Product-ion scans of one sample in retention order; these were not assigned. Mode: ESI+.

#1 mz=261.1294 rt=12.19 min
83.0823(8); 138.1010(9); 192.8859(6); 209.8849(13); 218.0936(7); 237.8717(6); 249.9109(4); 261.1326(100)

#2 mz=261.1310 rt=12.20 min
80.9424(4); 191.8784(6); 199.1645(7); 209.8931(10); 229.0200(8); 233.9100(5); 236.8747(10); 249.8881(10); 259.1124(8); 261.1286(100)

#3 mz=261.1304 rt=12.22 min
118.0848(6); 153.0370(7); 160.0460(9); 236.8730(7); 245.0755(8); 249.9159(5); 253.0854(3); 259.1103(9); 261.1299(100)

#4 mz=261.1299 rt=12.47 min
109.0998(7); 145.0529(6); 146.0553(4); 160.9082(6); 176.9119(7); 215.9040(7); 218.8654(5); 236.8860(6); 254.8850(7); 256.8759(4); 259.1109(10); 261.1281(100)

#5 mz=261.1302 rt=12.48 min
86.0584(9); 91.0514(8); 161.9660(4); 185.1067(9); 215.0954(5); 218.8584(8); 226.8786(6); 234.1776(9); 254.8392(7); 254.8760(9); 259.1161(16); 261.1323(100)

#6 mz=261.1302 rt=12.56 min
84.9561(7); 148.1010(13); 150.9654(5); 167.9518(5); 195.8926(6); 202.1119(15); 206.9368(11); 207.8757(10); 208.8787(7); 227.8895(10); 234.1765(10); 249.8887(8); 261.1288(100)

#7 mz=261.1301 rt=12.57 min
116.0731(6); 131.0815(6); 152.9801(5); 165.1607(8); 167.0572(7); 181.0383(5); 192.1389(6); 231.0534(6); 235.9864(5); 241.8790(7); 249.9086(6); 252.9160(4); 254.9566(8); 261.1273(100)

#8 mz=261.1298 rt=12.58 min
87.0424(4); 175.1458(9); 185.8755(8); 186.9337(8); 195.0149(8); 215.9664(4); 216.1529(6); 223.9084(8); 229.1465(10); 246.9069(10); 261.1292(100)

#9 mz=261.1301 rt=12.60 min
137.1317(11); 140.9640(14); 218.8636(9); 231.8953(14); 233.8985(6); 254.8855(10); 255.8982(5); 261.1303(100)

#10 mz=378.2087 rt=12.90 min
156.0214(13); 189.0052(15); 203.0549(12); 227.2011(22); 250.0890(14); 266.8350(12); 267.8491(14); 281.0993(12); 321.8910(14); 322.3546(12); 334.1662(12); 334.9000(12); 335.1642(28); 336.1753(12); 337.1736(14); 353.1808(26); 355.1971(100); 356.9969(14)

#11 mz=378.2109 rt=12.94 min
138.9846(9); 140.9918(10); 152.0170(10); 163.0226(9); 163.1529(12); 225.9784(9); 241.0490(10); 255.0685(11); 265.0830(11); 331.2049(10); 335.1671(39); 336.9268(10); 338.8552(11); 353.1920(9); 354.1952(10); 355.1929(100); 356.1930(18); 363.0402(10)

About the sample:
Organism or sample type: Homo sapiens
Instrument: maXis
Sample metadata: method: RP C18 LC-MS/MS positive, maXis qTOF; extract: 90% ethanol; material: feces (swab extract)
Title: AMG 500 antibiotics 09222016
Accession: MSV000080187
